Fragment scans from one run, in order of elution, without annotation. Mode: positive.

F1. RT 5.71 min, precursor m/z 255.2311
pk 129.0922 38
pk 139.1084 68
pk 149.1315 36
pk 157.1299 85
pk 163.0779 39
pk 163.1507 34
pk 167.1448 100
pk 171.1718 38
pk 185.1531 33
pk 195.1304 39
pk 209.1898 42
pk 219.2082 89
pk 237.2230 93
pk 238.2107 48

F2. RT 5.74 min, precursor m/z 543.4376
pk 90.0546 19
pk 91.0555 2
pk 99.0812 2
pk 115.0713 2
pk 157.1113 2
pk 175.9934 2
pk 183.1715 4
pk 269.2121 2
pk 272.2204 100
pk 273.2247 11
pk 341.9770 2
pk 483.2841 1
pk 540.4069 2
pk 541.3115 2

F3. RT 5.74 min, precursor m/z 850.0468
pk 99.0795 8
pk 215.1197 8
pk 263.1361 10
pk 263.2363 7
pk 283.1504 8
pk 299.9218 7
pk 313.1281 7
pk 319.9308 12
pk 451.2252 7
pk 591.3997 9
pk 675.9780 11
pk 807.9937 100
pk 809.0133 34
pk 850.0409 62

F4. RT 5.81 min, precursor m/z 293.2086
pk 99.0784 11
pk 163.1146 12
pk 167.1104 16
pk 183.1145 12
pk 219.1762 10
pk 263.0782 8
pk 273.1808 12
pk 275.1945 33
pk 276.1971 7
pk 277.2155 9
pk 290.9319 4
pk 291.1936 28
pk 291.2463 12
pk 293.2074 100

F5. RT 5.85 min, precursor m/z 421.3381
pk 97.0417 15
pk 193.0410 16
pk 242.9440 17
pk 249.1063 14
pk 279.1700 22
pk 296.2839 17
pk 297.2919 15
pk 320.2947 34
pk 342.2595 16
pk 353.2043 17
pk 363.3453 26
pk 419.2362 15
pk 419.3518 20
pk 421.3351 100

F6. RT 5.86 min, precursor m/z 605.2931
pk 149.1304 2
pk 165.0949 2
pk 231.1699 2
pk 293.1954 6
pk 309.1129 2
pk 335.2121 4
pk 485.3413 8
pk 486.3475 3
pk 525.4019 6
pk 526.4035 3
pk 588.3483 3
pk 602.2570 2
pk 603.3760 3
pk 605.2941 100

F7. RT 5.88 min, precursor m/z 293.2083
pk 107.0822 13
pk 176.1502 9
pk 275.2000 7
pk 291.1544 4
pk 291.2004 10
pk 291.2428 5
pk 293.2077 100

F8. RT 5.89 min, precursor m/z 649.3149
pk 235.2087 7
pk 283.1110 5
pk 284.1890 6
pk 293.2157 9
pk 297.2383 29
pk 298.2419 7
pk 371.1964 6
pk 377.2013 9
pk 409.1150 7
pk 514.3080 6
pk 529.3683 18
pk 647.3405 8
pk 647.4081 7
pk 649.3176 100

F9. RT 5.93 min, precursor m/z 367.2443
pk 123.0755 6
pk 195.0509 6
pk 223.0984 4
pk 259.1960 5
pk 263.2265 7
pk 265.2126 3
pk 285.2734 5
pk 327.2044 14
pk 328.2083 6
pk 345.2085 6
pk 346.2116 5
pk 351.2561 4
pk 365.2320 9
pk 367.2433 100

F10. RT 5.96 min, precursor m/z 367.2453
pk 85.0995 12
pk 139.0745 11
pk 159.0117 23
pk 207.1755 12
pk 213.1449 14
pk 265.1413 16
pk 297.1663 16
pk 327.1901 32
pk 339.2949 11
pk 345.2046 36
pk 350.2838 12
pk 365.1402 46
pk 365.2276 32
pk 367.2483 100

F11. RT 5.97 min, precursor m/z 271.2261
pk 97.0991 11
pk 115.0740 9
pk 141.1293 9
pk 155.1053 7
pk 175.1435 9
pk 179.1380 13
pk 195.1694 13
pk 206.1955 13
pk 217.1938 22
pk 225.2249 14
pk 226.1901 7
pk 252.2407 12
pk 253.2188 16
pk 271.2231 100

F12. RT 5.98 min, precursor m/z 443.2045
pk 89.0624 11
pk 111.0827 8
pk 129.0909 8
pk 163.1171 9
pk 195.1266 12
pk 199.1069 8
pk 257.1776 9
pk 335.1653 8
pk 360.8487 7
pk 363.3093 43
pk 364.3120 15
pk 441.2857 7
pk 441.3626 7
pk 443.2032 100

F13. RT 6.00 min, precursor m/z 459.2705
pk 89.0562 12
pk 147.1195 13
pk 149.0995 13
pk 166.0383 12
pk 191.1129 13
pk 255.2249 12
pk 259.1756 14
pk 319.2831 46
pk 363.3084 100
pk 364.3153 26
pk 369.1624 17
pk 373.1660 14
pk 380.3380 71
pk 443.2534 12

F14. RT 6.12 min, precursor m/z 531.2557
pk 127.0558 4
pk 189.0904 4
pk 195.1037 3
pk 205.1262 4
pk 275.1620 4
pk 276.1500 3
pk 280.1947 4
pk 398.3292 3
pk 451.3613 4
pk 496.2578 3
pk 502.2895 3
pk 529.2875 4
pk 529.3541 14
pk 531.2573 100

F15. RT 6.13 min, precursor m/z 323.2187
pk 105.0672 7
pk 107.0867 7
pk 113.1012 5
pk 161.0925 5
pk 161.1389 6
pk 189.1624 3
pk 217.1409 5
pk 229.1967 5
pk 276.1921 4
pk 277.1364 5
pk 305.2374 3
pk 321.1870 4
pk 321.2439 23
pk 323.2173 100

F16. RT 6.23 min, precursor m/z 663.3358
pk 239.0876 2
pk 283.1180 1
pk 309.1246 1
pk 317.2054 1
pk 329.2183 1
pk 363.2552 2
pk 543.3904 9
pk 544.3943 3
pk 545.3872 1
pk 563.3975 1
pk 583.4448 1
pk 584.4412 1
pk 661.3755 1
pk 663.3361 100

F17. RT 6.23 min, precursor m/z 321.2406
pk 85.0657 6
pk 95.0478 7
pk 111.1153 7
pk 175.1436 11
pk 221.2228 6
pk 245.1086 7
pk 263.2432 7
pk 275.2004 7
pk 279.1574 7
pk 279.2288 6
pk 297.1288 8
pk 303.2198 7
pk 319.2230 11
pk 321.2381 100

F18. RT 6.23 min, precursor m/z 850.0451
pk 233.9169 8
pk 245.9384 6
pk 277.2094 6
pk 299.9398 5
pk 301.0870 6
pk 313.9797 5
pk 339.1996 5
pk 370.9805 6
pk 544.9572 5
pk 655.9845 9
pk 675.9786 8
pk 808.0046 100
pk 808.9921 19
pk 850.0413 29

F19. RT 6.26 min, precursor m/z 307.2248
pk 81.0688 9
pk 85.0973 9
pk 97.0979 4
pk 129.0545 9
pk 163.1152 5
pk 177.0605 10
pk 208.1461 6
pk 217.1646 6
pk 241.1900 8
pk 275.1539 6
pk 292.2706 8
pk 305.0414 3
pk 305.2456 9
pk 307.2234 100

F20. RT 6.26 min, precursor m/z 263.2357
pk 95.0849 21
pk 125.0984 18
pk 189.1653 5
pk 244.2111 7
pk 245.1198 9
pk 245.2314 17
pk 263.2336 100

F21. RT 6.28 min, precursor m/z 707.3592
pk 257.2493 1
pk 287.1465 1
pk 413.2090 2
pk 451.2979 1
pk 587.4128 9
pk 588.4121 5
pk 589.4187 2
pk 605.4186 2
pk 606.4267 1
pk 607.4276 2
pk 627.4629 2
pk 628.4851 1
pk 686.4591 1
pk 707.3604 100

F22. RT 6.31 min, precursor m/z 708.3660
pk 286.2461 23
pk 311.2590 22
pk 319.2280 27
pk 321.2189 21
pk 391.2422 42
pk 393.2581 53
pk 394.2635 21
pk 413.1909 90
pk 413.2281 20
pk 414.2126 32
pk 587.4105 44
pk 627.4739 31
pk 705.4496 39
pk 708.3604 100

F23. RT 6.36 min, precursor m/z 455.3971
pk 149.0559 7
pk 155.1073 7
pk 185.1268 7
pk 189.1271 7
pk 253.1425 8
pk 275.1090 12
pk 310.2469 8
pk 320.2936 100
pk 321.3032 18
pk 383.2875 7
pk 440.3379 7
pk 453.2931 12
pk 453.3667 10
pk 455.3981 55

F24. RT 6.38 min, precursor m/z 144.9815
pk 121.9667 88
pk 123.0040 3
pk 131.9659 16
pk 144.9838 100

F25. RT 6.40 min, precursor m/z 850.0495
pk 190.1189 5
pk 201.1263 5
pk 355.2936 5
pk 404.1896 6
pk 431.9513 11
pk 459.2235 5
pk 512.2393 5
pk 656.9852 7
pk 665.4073 5
pk 675.9846 8
pk 808.0035 100
pk 809.0008 27
pk 809.9972 6
pk 850.0515 49

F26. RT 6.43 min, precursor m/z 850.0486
pk 161.0327 5
pk 236.9635 7
pk 247.9303 6
pk 250.9184 5
pk 266.9329 6
pk 319.9317 10
pk 324.2169 6
pk 324.3246 6
pk 423.1674 5
pk 563.9622 10
pk 675.9715 17
pk 808.0004 100
pk 809.0077 23
pk 850.0474 34

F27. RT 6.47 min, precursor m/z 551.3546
pk 219.1754 2
pk 239.1248 3
pk 263.1306 2
pk 287.1514 3
pk 295.2403 2
pk 319.1811 2
pk 323.2603 2
pk 336.1848 2
pk 367.2402 2
pk 425.2203 2
pk 465.2415 2
pk 465.3906 2
pk 549.3761 2
pk 551.3526 100

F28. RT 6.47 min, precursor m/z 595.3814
pk 135.0790 2
pk 143.1056 2
pk 153.1296 2
pk 181.0859 2
pk 201.1633 2
pk 227.1218 2
pk 272.1480 2
pk 279.2294 2
pk 297.2400 3
pk 331.1645 2
pk 509.2740 6
pk 579.4286 2
pk 593.3224 2
pk 595.3808 100

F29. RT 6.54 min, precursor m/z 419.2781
pk 89.0560 6
pk 137.1309 5
pk 153.0551 5
pk 190.1720 7
pk 199.0931 5
pk 237.1769 5
pk 261.2190 6
pk 278.2603 7
pk 283.1545 5
pk 288.2313 6
pk 297.2831 6
pk 417.2848 5
pk 417.3724 5
pk 419.2758 100

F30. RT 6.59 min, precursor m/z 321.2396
pk 99.0809 3
pk 137.0527 3
pk 151.0945 5
pk 165.1327 3
pk 193.1526 3
pk 209.1595 3
pk 217.1403 3
pk 235.1602 4
pk 277.2186 4
pk 296.1141 3
pk 305.2510 12
pk 319.1356 3
pk 319.2208 10
pk 321.2380 100

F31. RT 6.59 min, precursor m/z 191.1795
pk 95.0888 7
pk 105.9656 9
pk 135.1249 10
pk 191.1818 100

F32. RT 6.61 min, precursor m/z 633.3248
pk 195.0524 4
pk 239.0894 3
pk 271.1030 3
pk 314.2808 4
pk 319.2250 5
pk 321.2370 7
pk 337.1077 7
pk 365.2165 3
pk 369.1899 4
pk 378.2008 3
pk 402.3278 4
pk 514.3772 4
pk 553.4760 5
pk 633.3260 100

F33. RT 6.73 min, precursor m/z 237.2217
pk 93.0685 7
pk 95.0849 14
pk 107.0858 8
pk 115.0895 5
pk 135.1193 14
pk 149.1339 7
pk 163.1456 8
pk 219.2106 10
pk 220.2085 11
pk 237.2186 100

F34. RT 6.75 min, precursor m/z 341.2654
pk 109.1081 9
pk 137.1018 10
pk 147.1185 19
pk 161.0937 7
pk 231.2161 13
pk 240.2363 14
pk 280.2637 8
pk 281.1790 9
pk 295.2281 7
pk 307.0236 10
pk 322.2924 7
pk 339.1609 7
pk 339.2554 37
pk 341.2662 100

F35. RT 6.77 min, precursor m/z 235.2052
pk 95.0884 13
pk 99.0806 12
pk 121.0986 11
pk 179.1378 6
pk 217.2004 42
pk 219.2129 11
pk 235.2086 100

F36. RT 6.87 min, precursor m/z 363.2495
pk 99.0552 6
pk 109.1009 8
pk 120.0871 7
pk 135.1189 6
pk 149.0908 6
pk 260.1606 7
pk 273.2179 5
pk 302.2415 6
pk 321.2480 14
pk 361.1727 6
pk 361.2414 11
pk 361.2708 11
pk 361.3713 5
pk 363.2473 100

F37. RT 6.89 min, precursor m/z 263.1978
pk 117.0721 11
pk 179.0534 6
pk 185.1140 16
pk 187.1057 4
pk 245.2104 13
pk 247.1961 11
pk 263.2007 100

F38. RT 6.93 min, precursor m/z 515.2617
pk 109.1008 2
pk 111.1187 2
pk 205.1904 2
pk 223.2006 2
pk 224.2068 2
pk 239.1489 5
pk 241.2144 2
pk 291.2151 2
pk 395.3227 3
pk 397.2683 2
pk 435.3676 26
pk 436.3701 5
pk 513.3554 19
pk 515.2634 100

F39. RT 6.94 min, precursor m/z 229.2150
pk 83.0493 9
pk 83.0876 7
pk 97.0668 8
pk 108.0880 12
pk 135.1121 6
pk 139.1150 12
pk 203.0081 5
pk 229.2129 100

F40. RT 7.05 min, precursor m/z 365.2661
pk 93.0654 3
pk 149.1334 3
pk 175.1397 3
pk 185.0366 2
pk 185.1402 4
pk 187.1526 2
pk 203.1767 3
pk 303.2342 2
pk 322.2644 3
pk 343.1757 3
pk 344.1736 2
pk 363.2190 2
pk 363.2989 3
pk 365.2643 100

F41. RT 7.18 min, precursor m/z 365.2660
pk 91.0530 34
pk 155.1014 19
pk 169.0167 29
pk 249.1483 36
pk 257.2233 41
pk 261.1501 29
pk 305.2520 50
pk 307.1054 31
pk 307.2578 100
pk 322.1614 24
pk 323.2567 48
pk 341.9156 24
pk 363.1862 29
pk 363.3109 44

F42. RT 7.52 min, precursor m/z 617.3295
pk 101.0705 1
pk 133.0842 2
pk 193.0494 1
pk 203.1418 1
pk 265.1068 1
pk 309.1298 1
pk 317.1716 1
pk 353.1819 1
pk 497.3767 5
pk 498.3911 3
pk 537.3704 2
pk 537.4498 2
pk 615.4097 1
pk 617.3274 100

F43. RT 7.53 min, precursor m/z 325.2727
pk 88.0800 12
pk 107.0892 13
pk 145.0928 11
pk 181.1584 13
pk 187.1343 14
pk 189.1713 13
pk 196.1134 10
pk 243.2001 15
pk 261.2120 13
pk 263.2413 15
pk 279.2283 100
pk 280.2485 13
pk 323.1724 10
pk 323.3329 9

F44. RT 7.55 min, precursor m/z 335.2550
pk 163.1072 6
pk 203.1796 6
pk 215.1740 6
pk 333.2856 5
pk 333.3065 8
pk 335.2517 100

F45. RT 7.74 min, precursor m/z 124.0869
pk 95.0859 4
pk 124.0865 100

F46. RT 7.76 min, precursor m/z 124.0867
pk 105.9576 3
pk 124.0863 100

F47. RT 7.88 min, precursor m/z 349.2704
pk 81.0666 7
pk 147.1200 4
pk 163.1512 4
pk 164.1572 5
pk 167.1044 6
pk 181.0609 4
pk 191.1387 5
pk 203.1404 4
pk 241.1894 4
pk 271.2706 6
pk 277.1796 6
pk 313.2542 5
pk 347.2515 14
pk 349.2687 100

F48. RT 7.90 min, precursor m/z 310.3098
pk 85.1012 16
pk 89.0576 15
pk 97.1029 46
pk 114.0900 16
pk 117.0959 20
pk 139.1437 15
pk 151.1508 15
pk 155.1130 19
pk 253.2528 41
pk 270.2774 20
pk 271.2626 100
pk 291.2670 50
pk 293.2814 24
pk 310.3130 77

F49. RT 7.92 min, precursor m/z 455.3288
pk 115.1108 100
pk 116.1143 29
pk 117.0910 35
pk 159.1356 22
pk 173.1553 88
pk 185.1325 19
pk 214.1597 20
pk 231.1922 22
pk 234.1813 18
pk 249.2045 20
pk 289.2336 45
pk 291.2148 33
pk 311.2141 17
pk 371.2636 26

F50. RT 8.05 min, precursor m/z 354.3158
pk 91.0508 13
pk 119.0838 16
pk 131.0835 12
pk 146.0103 9
pk 183.1140 8
pk 223.0957 8
pk 251.1785 15
pk 251.2032 11
pk 256.2148 15
pk 289.2562 9
pk 301.2443 7
pk 307.2611 11
pk 331.3033 100
pk 343.3971 6

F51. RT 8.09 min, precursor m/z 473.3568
pk 101.0945 5
pk 115.0748 7
pk 115.1129 58
pk 117.0907 65
pk 118.0968 11
pk 173.1532 43
pk 174.1564 8
pk 175.1338 100
pk 231.1584 7
pk 233.1746 49
pk 234.1785 8
pk 291.2225 9
pk 309.2266 8
pk 471.3271 7

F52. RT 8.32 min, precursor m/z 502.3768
pk 99.0805 6
pk 101.0985 4
pk 115.0757 10
pk 115.1108 53
pk 117.0904 100
pk 118.0953 7
pk 173.1525 56
pk 174.1601 5
pk 175.1321 56
pk 176.1381 7
pk 231.1989 5
pk 233.1735 42
pk 291.2152 12
pk 349.2568 9

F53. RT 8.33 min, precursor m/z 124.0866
pk 105.9499 1
pk 124.0862 100

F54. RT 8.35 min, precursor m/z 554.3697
pk 81.0684 8
pk 85.1014 9
pk 87.0496 10
pk 89.0608 14
pk 133.0849 15
pk 141.1643 9
pk 177.1122 13
pk 250.2251 9
pk 281.2733 10
pk 293.2172 9
pk 395.2259 8
pk 551.8913 9
pk 552.3817 9
pk 554.3701 100

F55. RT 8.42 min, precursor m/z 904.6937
pk 117.0926 5
pk 133.0856 21
pk 175.0952 6
pk 177.1125 25
pk 178.1099 5
pk 243.1379 4
pk 265.1732 4
pk 309.1964 5
pk 341.3552 4
pk 446.2775 4
pk 457.2948 6
pk 887.6358 6
pk 902.6802 4
pk 904.6909 100

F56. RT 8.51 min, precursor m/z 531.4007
pk 101.0960 6
pk 115.0752 9
pk 115.1112 46
pk 116.1141 5
pk 117.0907 100
pk 118.0941 7
pk 173.1530 65
pk 174.1551 7
pk 175.1322 69
pk 176.1357 6
pk 231.1956 5
pk 233.1744 38
pk 291.2159 15
pk 349.2587 8

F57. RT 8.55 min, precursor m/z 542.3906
pk 81.0315 27
pk 115.1119 63
pk 117.0915 30
pk 173.1541 100
pk 175.1324 24
pk 185.1362 13
pk 214.1566 19
pk 231.1961 37
pk 233.1741 20
pk 243.1739 15
pk 272.1970 11
pk 347.2773 11
pk 369.2620 12
pk 487.3266 11

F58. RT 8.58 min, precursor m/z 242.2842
pk 185.1524 7
pk 242.2835 100

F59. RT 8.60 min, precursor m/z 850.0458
pk 245.1378 5
pk 269.2520 5
pk 287.9478 7
pk 320.9170 8
pk 429.9466 5
pk 523.9527 6
pk 656.0007 8
pk 675.9740 12
pk 676.9825 5
pk 808.0007 100
pk 808.9964 14
pk 809.0510 6
pk 810.0041 5
pk 850.0536 28

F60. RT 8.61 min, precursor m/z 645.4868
pk 117.0927 35
pk 175.1286 27
pk 213.1125 29
pk 240.1436 19
pk 267.0952 24
pk 281.2463 34
pk 291.2070 21
pk 475.2942 24
pk 481.2313 21
pk 589.4091 19
pk 627.4546 19
pk 643.4733 84
pk 643.5203 27
pk 645.4877 100

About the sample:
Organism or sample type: Homo sapiens
Instrument: maXis
Preparation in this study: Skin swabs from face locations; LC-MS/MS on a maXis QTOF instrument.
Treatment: Colgate facial cleanser
Time: day 14, 0 hours after use
Material: facial skin swab
Data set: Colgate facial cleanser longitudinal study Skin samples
